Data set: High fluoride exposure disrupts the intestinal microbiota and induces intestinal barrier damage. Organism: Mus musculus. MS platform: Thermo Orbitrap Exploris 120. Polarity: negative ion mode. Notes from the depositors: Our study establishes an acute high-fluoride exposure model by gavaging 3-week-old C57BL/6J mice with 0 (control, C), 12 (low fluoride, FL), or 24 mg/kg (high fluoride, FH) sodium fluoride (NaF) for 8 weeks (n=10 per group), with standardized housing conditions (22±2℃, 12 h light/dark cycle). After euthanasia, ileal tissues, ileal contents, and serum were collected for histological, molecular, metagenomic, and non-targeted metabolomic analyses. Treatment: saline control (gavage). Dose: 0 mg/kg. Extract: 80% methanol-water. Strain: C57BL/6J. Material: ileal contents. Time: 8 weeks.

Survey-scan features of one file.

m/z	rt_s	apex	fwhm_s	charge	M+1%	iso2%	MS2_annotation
540.3295	341	8.2e7	3	1	28	5
612.2602	341	6.5e6	3	1	38	11
295.2273	342	4.7e6	2	1	20	3	C18H31O3-
429.2962	344	2.2e7	3	1	24	5	C22H41N2O6-
529.2215	344	5.2e6	3	1	34	8
101.9336	344	4.3e6	2	-	-	-
319.2273	345	4.4e6	4	1	19	3	FA 20:4;O, C20H32O3 [M-H]-
407.2917	346	6.3e6	2	1	26	4
431.2905	347	4.6e6	2	1	29	5
101.9335	347	4.4e6	3	-	-	-
297.2429	348	1.4e7	2	1	20	2
134.8944	348	7.2e6	4	-	-	-
393.2750	348	6.4e6	2	1	23	3	C22H37N2O4-
683.3850	349	4.7e6	3	1	34	10	C32H59O15-
134.8944	349	6.9e6	4	-	-	-
101.9335	351	4.5e6	4	-	-	-
134.8944	353	6.7e6	1	-	-	-
284.2226	354	4.4e6	2	1	18	3	C16H31NO3 [M-H]-
466.2930	355	3.9e6	3	1	35	-
101.9336	356	5.2e6	4	-	-	-
134.8944	356	8.1e6	3	-	-	-
390.2640	357	7.3e6	2	1	25	3
475.3267	357	4.5e6	2	1	27	6
366.2641	358	1.5e7	2	1	24	3
195.8106	358	1.5e7	25	-	-	-
134.8944	358	1.9e7	2	-	-	-
197.8076	358	1.8e7	26	1	2	47
216.8534	360	4.0e6	29	-	-	-
144.9231	360	4.4e7	16	-	-	-
134.8944	360	2.5e7	2	-	-	-
136.8914	360	8.4e6	3	-	-	-
101.9335	361	8.2e6	7	1	7	-
283.1698	361	6.6e6	2	1	20	2	C19H23O2-
115.9205	361	3.8e6	5	-	-	-
100.9334	361	7.4e7	17	-	-	-
144.9231	361	4.6e7	6	-	-	-
134.8944	361	2.5e7	3	-	-	-
490.2954	361	6.2e6	2	1	35	6	C31H40NO4-
145.9233	361	5.0e6	33	-	-	-
428.2798	361	4.5e6	2	1	30	4	C26H38NO4-
136.8915	361	7.7e6	5	-	-	-
311.2010	362	2.1e7	2	1	22	3	C21H27O2-
466.2941	363	1.1e7	2	1	32	6
101.9336	364	6.8e6	2	-	-	-
404.2797	364	7.7e6	2	1	28	4
442.2954	364	2.3e7	2	1	31	4	C27H40NO4-
384.2535	364	6.3e6	2	1	30	5
480.3087	365	1.7e7	3	1	24	4
380.2797	365	8.0e6	2	1	25	5	C22H38NO4-
295.2274	365	4.0e6	2	1	22	-	C18H31O3-
144.9231	368	3.8e7	3	-	-	-
360.2534	368	1.4e7	2	1	22	3
568.3611	368	6.7e6	4	1	30	7
336.2537	369	2.2e7	2	1	23	3
134.8944	369	1.4e7	3	-	-	-
480.3084	372	7.8e7	4	1	27	4
580.2338	372	9.2e6	4	1	35	10
134.8944	372	2.1e7	3	-	-	-
134.8944	373	2.2e7	6	-	-	-
136.8914	373	6.9e6	10	-	-	-
144.9231	374	3.9e7	4	-	-	-
521.3322	376	4.4e6	3	1	30	6
350.2691	376	6.2e6	2	1	22	3
568.3607	377	3.9e7	6	1	31	6
640.2913	377	4.1e6	7	1	43	-
271.2273	378	1.4e7	2	1	17	2	C16H31O3-
144.9231	379	4.0e7	2	-	-	-
477.3423	380	8.4e6	3	1	28	5
458.2724	380	4.2e6	2	1	34	3
621.3999	381	5.2e6	3	1	42	9	C35H57O9-
134.8944	381	2.1e7	3	-	-	-
144.9231	381	5.0e7	2	-	-	-
134.8944	382	2.3e7	2	-	-	-
136.8914	382	7.1e6	3	-	-	-
521.3322	382	6.2e6	3	1	30	-
401.1415	382	4.8e6	3	1	30	5
145.9233	382	6.0e6	6	-	-	-
98.9390	382	4.2e6	4	-	-	-
134.8944	385	1.8e7	2	-	-	-
325.2166	385	6.2e6	2	1	24	3	C22H29O2-
426.3005	385	4.1e6	2	1	32	5	C27H41NO3 [M-H]-
434.2726	385	7.5e6	2	1	28	3
621.4360	386	4.6e6	7	1	42	11
98.9390	386	3.9e6	3	-	-	-
410.2724	387	1.4e7	2	1	28	3	C23H40NO3S-
510.1978	388	5.3e6	2	1	37	9
134.8944	388	1.9e7	3	-	-	-
547.3478	388	6.3e6	3	1	32	7	C28H51O10-
136.8914	389	6.8e6	6	-	-	-
98.9390	389	3.9e6	3	-	-	-
271.2273	390	3.8e7	3	1	17	2	C16H31O3-
134.8944	390	2.3e7	3	-	-	-
402.3004	390	8.8e6	2	1	27	4	C25H40NO3-
338.2693	390	4.5e6	3	1	23	2	C20H36NO3-
474.3004	391	1.4e7	2	1	33	7	C31H40NO3-
574.2257	391	3.9e6	2	1	43	13
285.2429	391	8.7e6	3	1	21	3	C17H33O3-
144.9231	392	6.5e7	7	-	-	-
134.8943	392	2.9e7	1	-	-	-
136.8914	392	9.2e6	2	-	-	-
145.9233	392	7.2e6	8	-	-	-
98.9390	392	5.6e6	2	-	-	-
134.8944	393	3.7e7	3	-	-	-
136.8914	393	1.2e7	4	-	-	-
144.9231	393	9.2e7	6	-	-	-
378.3003	393	1.5e7	2	1	25	4
145.9233	393	1.0e7	6	-	-	-
98.9390	393	6.5e6	5	-	-	-
478.2257	393	6.4e6	2	1	35	8
117.9284	393	4.7e6	3	-	-	-
427.1572	393	7.4e7	2	1	34	6
440.3161	393	1.2e7	2	1	32	5	C28H42NO3-
327.2322	393	7.1e6	3	1	23	3
540.2413	393	5.7e6	2	1	40	10
425.1627	393	4.1e6	2	1	23	-
135.8945	394	3.9e6	9	-	-	-
450.3003	396	2.3e7	2	1	31	5	C29H40NO3-
550.2257	396	5.1e6	2	1	45	10
134.8944	400	2.7e7	2	-	-	-
145.9232	400	8.7e6	1	-	-	-
98.9390	400	7.9e6	1	-	-	-
426.3003	401	3.4e7	3	1	29	5	C27H40NO3-
526.2257	401	1.6e7	2	1	41	9
136.8914	401	9.8e6	2	-	-	-
516.2414	401	5.8e6	3	1	35	10
416.3160	401	1.4e7	3	1	28	5	C26H42NO3-
102.9318	401	4.6e6	5	-	-	-
144.9231	401	1.2e8	3	-	-	-
403.1571	401	1.1e8	2	1	31	5
134.8944	401	3.3e7	1	-	-	-
132.9232	401	9.0e6	5	-	-	-
117.9284	401	6.8e6	2	1	9	-
401.1628	401	5.7e6	2	1	22	-
327.2898	401	4.5e6	5	1	26	-	C20H39O3-
145.9233	401	1.3e7	6	-	-	-
303.2323	401	4.1e6	3	1	20	-	C20H31O2-
760.5565	401	3.9e6	4	1	41	13	C41H78NO11-
492.2414	403	4.8e6	2	1	36	9
392.3159	403	1.3e7	3	1	28	4
491.3403	404	3.1e7	9	1	41	13
537.3458	405	8.4e6	9	1	43	15
98.9389	406	5.8e6	1	-	-	-
134.8944	407	3.1e7	6	-	-	-
527.3172	407	8.5e6	7	-	-	-
146.9215	407	4.0e6	10	-	-	-
101.9335	408	2.3e7	10	-	-	-
778.5669	408	1.4e7	5	1	45	-	C41H80NO12-
385.1915	408	4.3e6	5	1	20	-
383.1883	408	1.1e8	5	-	-	-
265.1473	408	1.7e7	5	1	13	5	C12H26O4S [M-H]-
117.9284	408	1.3e7	6	-	-	-
600.5198	408	7.0e6	3	1	39	-	C35H70NO6-
142.9287	408	6.9e6	10	-	-	-
114.9338	408	6.1e6	6	-	-	-
381.1939	408	5.6e6	5	1	23	-
353.3050	408	4.3e6	3	1	26	-	C22H41O3-
379.1571	408	1.6e8	3	1	28	4
116.9283	408	1.2e8	6	-	-	-
465.3035	408	3.1e7	4	1	32	3
98.9390	408	1.0e7	4	-	-	-
555.2719	408	8.2e6	4	1	32	-	LPG 22:6, C28H45O9P [M-H]-
231.9312	408	5.4e6	3	-	-	-
285.2429	408	4.7e6	2	1	19	-	C17H33O3-
582.5092	409	1.1e7	6	1	39	11	C35H68NO5-
369.3364	409	9.0e6	4	1	25	-	C23H45O3-
377.1628	409	8.5e6	3	1	20	-
408.2203	409	6.5e6	3	1	27	-
216.8533	409	4.6e6	2	-	-	-
384.1907	410	3.0e7	5	-	-	-
100.9334	410	2.1e8	10	1	0	3
115.9205	410	4.5e7	10	-	-	-
452.3160	410	1.6e7	2	1	30	7
132.9232	410	1.3e7	10	-	-	-
144.9231	410	1.5e8	6	-	-	-
145.9233	410	1.6e7	5	-	-	-
116.9209	411	4.7e6	8	-	-	-
429.1940	411	3.0e7	2	1	31	6
572.4805	411	7.0e6	4	1	42	32
128.0099	411	5.4e6	4	1	4	-	C3H2N3O3-
412.2881	412	8.1e6	3	1	24	3
512.2133	412	4.8e6	2	1	35	10
134.8943	413	3.1e7	2	-	-	-
136.8914	413	1.0e7	12	-	-	-
654.4394	413	4.0e6	13	-	-	-
134.8943	413	3.2e7	6	-	-	-
379.2327	414	4.0e8	3	1	28	6
333.2278	414	5.2e7	3	1	20	6
369.2043	414	5.0e7	3	1	22	38
433.1529	414	6.4e6	2	1	36	12
136.8914	419	7.8e6	1	-	-	-
355.3207	420	1.4e7	8	1	24	3
136.8914	420	9.5e6	2	-	-	-
144.9231	420	8.4e7	2	-	-	-
101.9335	420	1.3e7	8	-	-	-
145.9233	420	9.3e6	12	-	-	-
134.8943	420	3.0e7	2	-	-	-
405.1728	420	7.6e6	3	1	26	7
136.8914	422	8.0e6	6	-	-	-
382.3398	426	3.9e6	8	-	-	-
381.3363	427	1.4e7	8	-	-	-	C24H45O3-
136.8914	427	6.6e6	2	-	-	-
144.9231	428	4.8e7	4	-	-	-
136.8914	430	6.5e6	2	-	-	-
428.3161	430	6.0e6	3	1	30	5
134.8943	430	1.9e7	2	-	-	-
431.1886	434	8.0e6	3	1	37	6
144.9231	435	5.4e7	4	-	-	-
134.8944	435	2.2e7	4	-	-	-
136.8914	435	7.3e6	10	-	-	-
145.9233	435	6.1e6	4	-	-	-
98.9390	435	5.1e6	2	-	-	-
134.8943	436	2.3e7	3	-	-	-
411.2198	436	8.0e6	5	1	31	6
144.9231	437	1.1e8	2	-	-	-
394.3317	437	4.5e6	4	1	23	5	C24H44NO3-
112.9854	437	3.9e6	17	-	-	-
596.4805	437	6.3e6	4	1	46	35
144.9231	437	1.1e8	4	-	-	-
355.1570	437	9.4e7	3	1	26	3
101.9335	437	1.9e7	6	1	6	-
606.5094	437	7.1e6	4	1	38	9	C37H68NO5-
383.3523	437	6.6e6	14	1	27	-	C24H47O3-
353.1627	437	5.0e6	3	1	18	-
116.9283	438	8.0e7	3	-	-	-
145.9233	438	1.3e7	4	1	10	-
117.9284	438	8.9e6	5	1	7	-
98.9389	438	7.8e6	3	-	-	-
102.9318	438	4.3e6	6	-	-	-
114.9338	438	4.1e6	5	-	-	-
231.9312	438	4.4e6	6	-	-	-
340.8585	443	2.3e7	3	1	5	76
344.8500	443	5.3e6	3	1	9	20
192.9285	444	1.1e7	3	1	4	40
146.9231	444	7.5e6	3	1	3	39
490.7846	444	7.4e6	2	1	11	48
488.7890	444	6.4e6	3	1	10	-
173.9259	445	5.0e6	4	-	-	-
338.8582	445	4.1e6	3	-	-	-
524.2984	445	2.5e7	5	1	26	5	LPS 18:0, C24H48NO9P [M-H]-
117.9284	446	6.4e6	2	-	-	-
115.9205	446	4.6e6	5	-	-	-
221.0850	446	4.4e6	7	-	-	-
144.9232	448	1.9e7	4	-	-	-
290.8532	448	1.1e7	6	1	15	-
116.9283	448	1.1e8	4	1	0	3
117.9284	448	1.3e7	4	1	7	1
316.7780	448	9.7e6	3	1	26	16
114.9339	448	5.7e6	4	-	-	-
200.8585	448	5.4e6	3	-	-	-
216.8534	449	1.3e7	3	-	-	-
134.8944	449	4.0e6	5	-	-	-
146.9383	451	4.9e6	7	1	2	-
190.9281	452	1.0e7	17	1	3	-
296.6164	452	1.4e7	8	2	30	-
146.9383	453	4.8e6	10	-	-	-
